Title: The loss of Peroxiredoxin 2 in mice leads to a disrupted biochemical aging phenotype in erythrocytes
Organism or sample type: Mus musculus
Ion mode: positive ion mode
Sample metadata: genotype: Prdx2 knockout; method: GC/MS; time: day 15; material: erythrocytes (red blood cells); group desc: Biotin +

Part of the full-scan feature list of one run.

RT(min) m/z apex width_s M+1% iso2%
3.03 183.2 1.6e6 1 - -
3.04 220.0 1.0e6 1 - -
3.04 218.6 3.3e5 1 - -
3.05 221.0 1.0e8 1 21 11
3.05 205.1 6.7e6 1 22 22
3.05 219.1 3.2e6 1 - -
3.05 95.1 1.6e6 1 - -
3.05 216.8 4.8e5 1 - -
3.05 204.0 4.3e5 1 - -
3.05 225.1 3.9e5 1 - -
3.05 160.9 3.7e5 1 - -
3.07 146.3 5.4e5 2 - -
3.07 72.0 7.9e6 3 - -
3.10 145.2 3.4e5 3 - -
3.11 130.1 4.2e6 2 - -
3.11 144.2 1.5e6 1 - -
3.11 129.3 8.4e5 1 - -
3.13 151.1 7.6e5 1 - -
3.13 244.0 4.0e5 1 7 9
3.14 244.3 2.7e5 1 - -
3.17 152.2 3.7e5 1 - -
3.17 117.1 3.0e5 1 - -
3.17 147.1 8.2e6 1 17 9
3.17 153.0 5.3e6 1 16 -
3.17 155.0 2.0e6 1 11 5
3.17 146.3 1.2e6 2 - -
3.17 66.0 1.0e6 1 12 -
3.17 181.1 8.0e5 1 15 -
3.17 131.0 7.0e5 1 - -
3.17 183.1 4.8e5 1 11 15
3.17 93.0 3.5e5 1 - -
3.17 79.0 3.2e5 1 - -
3.17 137.0 3.1e5 1 18 -
3.20 116.1 4.0e5 3 - -
3.27 149.1 4.0e5 1 - -
3.29 56.1 1.1e6 1 - -
3.29 69.1 7.7e5 1 - -
3.29 144.1 5.9e5 1 - -
3.30 89.1 4.7e5 2 13 13
3.32 72.4 1.2e6 1 - -
3.35 143.1 5.1e5 1 14 -
3.36 146.2 7.1e5 2 - -
3.36 145.1 5.1e5 1 - -
3.36 114.0 4.7e5 1 - -
3.37 147.1 1.1e7 1 18 8
3.37 203.2 1.2e6 1 21 9
3.37 66.0 9.2e5 1 - -
3.37 145.6 6.5e5 1 - -
3.37 130.7 3.8e5 2 - -
3.39 58.1 9.3e6 1 - -
3.39 101.1 6.6e6 1 - -
3.39 86.1 3.1e6 1 9 -
3.39 72.0 2.7e6 1 - -
3.39 56.1 9.7e5 2 - -
3.39 57.1 7.5e5 2 - -
3.40 157.4 5.5e5 1 - -
3.40 72.9 3.4e7 1 11 25
3.40 70.1 2.1e7 1 8 -
3.40 144.1 1.3e7 1 13 5
3.40 159.1 9.5e6 1 14 5
3.40 116.0 5.9e6 1 12 5
3.40 102.1 4.6e6 1 15 4
3.40 69.1 3.8e6 1 - -
3.40 158.2 3.4e6 1 - -
3.40 59.1 2.0e6 1 - -
3.40 143.1 1.6e6 1 - -
3.40 100.1 1.3e6 2 - -
3.40 68.1 1.1e6 1 - -
3.40 115.0 6.2e5 1 - -
3.40 61.0 5.0e5 1 - -
3.40 64.3 3.8e5 1 - -
3.40 54.1 3.6e5 2 - -
3.40 64.8 2.9e5 1 - -
3.41 131.1 8.0e5 1 15 -
3.41 142.3 7.4e5 1 - -
3.41 55.1 6.0e5 1 - -
3.41 60.1 4.3e5 2 - -
3.44 130.1 4.8e6 1 14 5
3.44 158.1 9.5e5 1 - -
3.44 59.1 5.2e5 2 - -
3.44 129.0 2.6e5 3 - -
3.49 172.8 1.5e6 1 - -
3.49 72.1 1.3e6 2 - -
3.49 85.1 3.8e5 2 - -
3.49 132.1 2.7e5 1 - -
3.49 174.1 2.7e7 1 17 7
3.49 100.0 1.9e7 1 12 4
3.49 73.0 1.9e7 1 9 -
3.49 59.1 6.3e6 1 7 3
3.49 86.1 4.1e6 1 9 5
3.49 130.1 2.0e6 1 - -
3.49 99.1 1.4e6 2 - -
3.49 189.2 1.3e6 1 22 -
3.49 117.1 9.6e5 1 15 11
3.49 131.1 8.3e5 1 - -
3.49 58.1 7.0e5 1 - -
3.49 114.1 6.3e5 1 - -
3.49 79.5 6.1e5 1 12 6
3.49 116.1 5.6e5 2 - -
3.49 115.0 3.1e5 1 - -
3.49 158.0 3.0e5 1 - -
3.49 98.0 2.9e5 1 - -
3.49 129.2 4.0e5 1 - -
3.49 171.3 3.2e5 1 - -
3.51 54.1 8.2e5 1 - -
3.51 112.4 8.2e5 1 - -
3.51 68.1 3.2e5 1 - -
3.51 56.1 1.4e7 1 5 -
3.51 71.1 6.8e6 1 - -
3.51 113.1 4.5e6 1 - -
3.51 70.1 2.6e6 1 - -
3.51 111.9 4.0e5 2 - -
3.53 163.0 1.6e6 1 14 9
3.53 151.0 3.1e5 1 18 -
3.54 171.1 2.6e6 1 - -
3.54 170.7 9.2e5 2 - -
3.54 172.1 6.6e5 2 - -
3.54 78.0 3.0e5 2 - -
3.54 141.7 6.9e5 1 - -
3.55 64.2 3.8e5 2 - -
3.55 155.4 3.4e5 2 - -
3.55 73.0 9.6e7 1 8 3
3.55 144.1 7.9e7 1 14 4
3.55 158.1 2.5e7 1 14 4
3.55 59.1 1.1e7 1 9 4
3.55 102.1 5.3e6 1 9 4
3.55 142.9 5.3e6 1 - -
3.55 70.1 5.1e6 1 - -
3.55 100.1 4.5e6 1 - -
3.55 142.1 3.3e6 1 - -
3.55 157.2 3.0e6 2 - -
3.55 86.1 2.2e6 1 - -
3.55 57.1 2.2e6 1 - -
3.55 58.1 2.0e6 1 - -
3.55 98.2 1.9e6 1 - -
3.55 114.1 1.6e6 1 - -
3.55 55.1 1.4e6 1 - -
3.55 84.1 1.2e6 1 - -
3.55 128.1 1.1e6 1 - -
3.55 156.3 1.1e6 1 - -
3.55 101.2 1.0e6 1 - -
3.55 64.7 8.3e5 1 - -
3.55 173.2 7.2e5 2 17 7
3.55 141.1 6.8e5 1 - -
3.55 130.1 6.5e5 1 - -
3.55 69.0 6.0e5 2 - -
3.55 116.1 6.0e5 1 - -
3.55 99.2 5.4e5 2 - -
3.55 87.1 4.9e5 1 - -
3.55 54.1 4.7e5 1 - -
3.55 115.1 4.4e5 1 - -
3.55 85.1 4.4e5 1 - -
3.55 140.2 4.3e5 1 - -
3.55 129.1 2.9e5 1 - -
3.55 68.1 2.9e5 1 - -
3.56 72.1 6.8e6 1 - -
3.63 120.1 2.9e5 3 - -
3.65 72.1 5.2e6 1 - -
3.65 87.1 3.6e6 1 7 1
3.65 58.1 2.9e6 1 - -
3.65 86.2 6.2e5 2 - -
3.65 71.2 5.4e5 1 - -
3.65 57.2 4.0e5 1 - -
3.65 55.1 3.9e5 2 - -
3.65 70.0 2.7e5 2 - -
3.66 75.0 8.4e5 6 - -
3.67 130.1 5.9e6 1 15 5
3.67 158.1 1.3e6 1 13 7
3.67 74.1 9.0e5 2 - -
3.67 116.1 4.6e5 1 14 -
3.67 59.1 7.5e5 2 - -
3.67 187.8 2.9e5 1 - -
3.69 280.3 1.3e6 1 - -
3.69 248.6 4.0e5 1 - -
3.69 281.1 1.4e7 1 28 15
3.69 265.0 1.9e6 1 22 18
3.69 207.1 1.4e6 3 - -
3.69 191.0 1.1e6 1 - -
3.69 249.1 1.1e6 1 27 -
3.69 193.0 8.8e5 1 15 7
3.69 125.0 3.8e5 1 - -
3.69 208.1 3.7e5 1 - -
3.69 251.1 3.6e5 1 - -
3.69 204.9 3.3e5 1 - -
3.69 209.1 2.7e5 1 15 5
3.69 206.6 4.1e5 2 - -
3.71 73.0 1.2e7 1 - -
3.71 221.1 9.4e6 1 23 12
3.71 263.2 9.9e5 1 27 -
3.71 147.1 9.5e5 2 - -
3.71 133.0 8.9e5 2 - -
3.71 220.0 8.5e5 1 - -
3.71 205.1 8.4e5 1 - -
3.71 175.1 5.4e5 1 - -
3.71 189.2 4.4e5 1 - -
3.71 262.2 3.7e5 1 - -
3.71 131.0 3.3e5 1 - -
3.71 206.1 3.3e5 1 - -
3.71 219.1 2.7e5 2 - -
3.87 125.9 3.0e5 2 - -
3.87 86.1 8.4e5 1 - -
3.87 57.2 4.9e5 2 - -
3.87 56.1 4.9e5 1 - -
3.87 183.2 3.3e5 1 14 -
3.87 69.0 3.2e5 2 - -
3.88 58.1 4.6e6 2 4 -
3.88 72.1 1.5e6 2 - -
3.88 115.1 1.2e6 2 11 -
3.88 100.1 3.2e5 2 - -
3.90 281.1 3.3e5 2 - -
3.90 120.1 3.4e5 1 14 -
3.90 105.0 3.3e5 1 - -
3.95 129.1 3.2e5 1 17 -
4.03 72.4 5.1e5 2 - -
4.07 145.4 5.7e5 1 - -
4.07 117.0 2.9e5 1 - -
4.07 267.1 2.8e5 1 15 12
4.08 73.0 1.6e7 1 9 6
4.08 147.1 1.1e7 1 19 9
4.08 151.1 2.3e6 1 15 7
4.08 77.0 2.3e6 1 7 4
4.08 262.2 2.3e6 1 28 13
4.08 174.1 2.1e6 1 22 11
4.08 100.0 1.3e6 1 10 -
4.08 72.0 1.1e6 2 - -
4.08 145.8 1.0e6 2 - -
4.08 131.0 9.3e5 1 - -
4.08 266.1 8.2e5 1 - -
4.08 221.2 6.5e5 1 - -
4.08 133.0 4.6e5 1 17 -
4.08 158.1 4.6e5 1 - -
4.08 168.1 3.9e5 1 21 18
4.08 59.1 3.9e5 1 9 19
4.08 150.1 3.9e5 1 - -
4.08 71.2 3.5e5 1 - -
4.08 115.1 2.9e5 1 - -
4.08 261.2 2.7e5 1 - -
4.08 224.1 2.7e5 1 20 -
4.08 146.2 9.3e5 1 - -
4.15 207.1 1.1e6 2 - -
4.15 208.2 3.7e5 1 - -
4.21 146.7 2.9e5 2 - -
4.21 86.2 9.9e5 1 10 3
4.33 174.1 2.1e6 1 13 6
4.33 130.1 1.9e6 1 - -
4.33 72.1 9.4e5 3 - -
4.33 100.1 4.2e5 1 - -
4.34 189.1 3.7e5 1 - -
4.35 115.8 3.7e5 2 - -
4.35 146.0 3.5e5 2 - -
4.36 73.0 1.4e7 1 11 10
4.36 147.1 9.5e6 1 15 10
4.36 117.0 7.0e6 1 11 6
4.36 191.1 1.6e6 1 - -
4.36 190.1 1.3e6 1 - -
4.36 66.1 9.3e5 1 - -
4.36 116.1 8.5e5 1 - -
4.36 133.0 6.8e5 1 13 11
4.36 59.1 5.7e5 1 - -
4.36 131.1 4.9e5 1 - -
4.36 88.2 4.8e5 1 - -
4.36 145.3 4.5e5 1 - -
4.36 192.2 4.3e5 2 - -
4.36 219.2 3.6e5 1 - -
4.36 55.1 3.0e5 1 - -
4.36 71.1 2.8e5 2 - -
4.39 72.4 3.4e5 2 - -
4.42 221.1 7.2e5 1 13 9
4.45 102.8 3.7e5 2 - -
4.46 73.0 4.1e6 2 10 -
4.46 72.2 7.2e5 1 - -
4.46 77.0 6.6e5 2 12 7
4.46 103.1 6.0e5 2 13 10
4.46 192.1 5.7e5 2 - -
4.46 225.1 2.8e5 2 - -
4.49 75.0 6.2e5 2 - -
4.49 160.1 3.2e5 1 16 -
4.60 146.5 5.6e5 1 - -
4.61 147.1 3.3e6 1 18 8
4.61 217.1 4.8e5 1 - -
4.69 143.1 3.1e6 1 14 5
4.69 75.0 1.3e6 1 - -
4.69 188.2 6.2e5 2 18 -
4.69 70.1 5.1e5 1 - -
4.69 203.3 3.4e5 1 19 -
4.69 59.1 2.7e5 1 - -
4.72 86.1 5.5e7 1 6 -
4.72 73.0 1.9e7 1 10 6
4.72 198.1 6.5e6 1 11 4
4.72 77.0 6.0e6 1 11 4
4.72 72.1 5.3e6 1 - -
4.72 58.1 4.1e6 1 - -
4.72 56.1 3.5e6 1 - -
4.72 57.1 2.4e6 1 - -
4.72 127.1 1.7e6 1 8 10
4.72 120.0 1.5e6 1 10 5
4.72 130.1 1.0e6 1 - -
4.72 69.1 9.1e5 1 - -
4.72 170.1 8.2e5 1 20 -
4.72 71.1 7.9e5 1 - -
4.72 255.2 6.2e5 1 20 5
4.72 59.1 5.7e5 1 - -
4.72 55.0 5.0e5 1 - -
4.72 113.1 3.7e5 1 - -
4.72 143.1 3.5e5 2 - -
4.72 63.0 3.3e5 1 - -
4.72 54.1 3.2e5 1 - -
4.72 100.0 3.0e5 2 - -
4.72 270.2 2.7e5 1 15 -
4.73 85.1 5.8e6 1 - -
4.73 70.1 2.2e6 1 - -
4.73 76.1 1.0e6 1 - -
4.73 84.3 9.6e5 1 - -
4.73 197.3 8.3e5 1 - -
4.73 169.6 3.4e5 2 18 -
4.73 83.5 2.6e5 2 - -
4.74 116.1 5.6e6 1 15 3
4.74 147.1 1.4e6 1 16 -
4.74 115.2 5.9e5 2 - -
4.74 190.1 3.7e5 2 - -
4.77 170.1 3.8e5 1 20 -
4.85 75.0 1.3e6 1 - -
4.85 82.1 9.5e5 1 - -
4.85 67.1 9.5e5 1 12 -
4.85 55.1 8.5e5 1 - -
4.85 81.1 7.2e5 1 - -
4.85 59.1 4.9e5 1 - -
4.85 83.1 3.4e5 1 - -
4.88 143.1 2.2e6 1 16 5
4.88 188.2 3.8e5 1 - -
4.88 70.1 3.3e5 1 - -
4.88 74.1 3.0e5 2 - -
4.88 72.2 4.3e5 2 - -
4.91 102.1 2.0e6 1 11 5
4.91 147.1 1.2e6 2 12 11
4.91 72.4 4.8e5 2 - -
5.01 130.2 7.3e5 1 9 7
5.01 188.2 4.6e5 2 19 -
5.01 174.2 4.3e5 1 21 -
5.01 72.2 3.0e5 4 - -
5.03 267.0 1.0e6 1 21 16
5.03 355.1 7.8e5 1 - -
5.03 356.1 3.4e5 1 - -
5.03 74.1 2.9e5 4 - -
5.08 158.1 1.1e6 1 10 5
5.10 72.1 2.9e5 4 - -
5.10 147.1 8.3e5 4 - -
5.13 191.1 4.9e5 1 - -
5.21 192.2 3.0e5 2 - -
5.31 147.1 1.1e6 1 - -
5.32 91.1 3.7e6 1 - -
5.32 92.1 2.1e6 1 8 2
5.32 148.2 1.3e6 1 14 3
5.32 77.0 4.5e5 3 - -
5.32 105.1 4.2e5 1 - -
5.32 78.0 3.4e5 1 - -
5.32 65.1 3.3e5 1 - -
5.37 144.2 2.6e5 1 - -
5.39 241.0 4.1e5 1 24 8
5.41 147.1 1.7e6 1 13 9
5.41 261.2 4.7e5 1 - -
5.41 220.4 4.0e5 1 - -
5.41 245.1 3.5e5 1 - -
5.42 73.0 4.8e6 1 12 9
5.42 221.1 1.7e6 1 25 12
5.42 248.1 6.1e5 1 23 15
5.42 146.1 4.1e5 1 - -
5.42 225.2 4.0e5 1 - -
5.42 151.1 3.7e5 1 14 -
5.42 336.1 3.6e5 1 - -
5.42 72.1 3.3e5 3 - -
5.42 171.1 3.2e5 1 - -
5.44 84.3 2.8e5 2 - -
5.44 56.1 5.6e5 2 - -
5.45 126.1 1.4e6 2 10 -
5.45 71.1 6.6e5 2 - -
5.45 99.2 5.5e5 2 - -
5.45 84.1 4.1e5 2 - -
5.45 70.1 3.9e5 2 - -
5.55 146.8 3.7e5 2 - -
5.56 73.0 3.8e6 1 10 -
5.56 221.1 2.0e6 1 - -
5.56 225.1 1.2e6 1 - -
5.56 222.1 5.7e5 1 - -
5.56 248.1 5.0e5 1 - -
5.56 226.1 3.8e5 1 - -
5.56 223.2 3.7e5 1 - -
5.56 72.2 3.3e5 1 - -
5.56 205.1 3.3e5 1 - -
5.56 224.2 3.1e5 1 - -
5.56 188.2 2.8e5 1 - -
5.56 147.1 1.0e6 1 18 10
5.62 151.0 4.5e5 1 - -
5.63 73.0 5.5e6 1 9 8
5.63 192.1 6.8e5 1 23 12
5.63 174.0 5.1e5 1 17 22
5.63 103.0 5.0e5 1 12 12
5.63 147.1 2.5e6 1 16 9
5.63 72.3 8.1e5 1 - -
5.63 151.2 6.4e5 2 - -
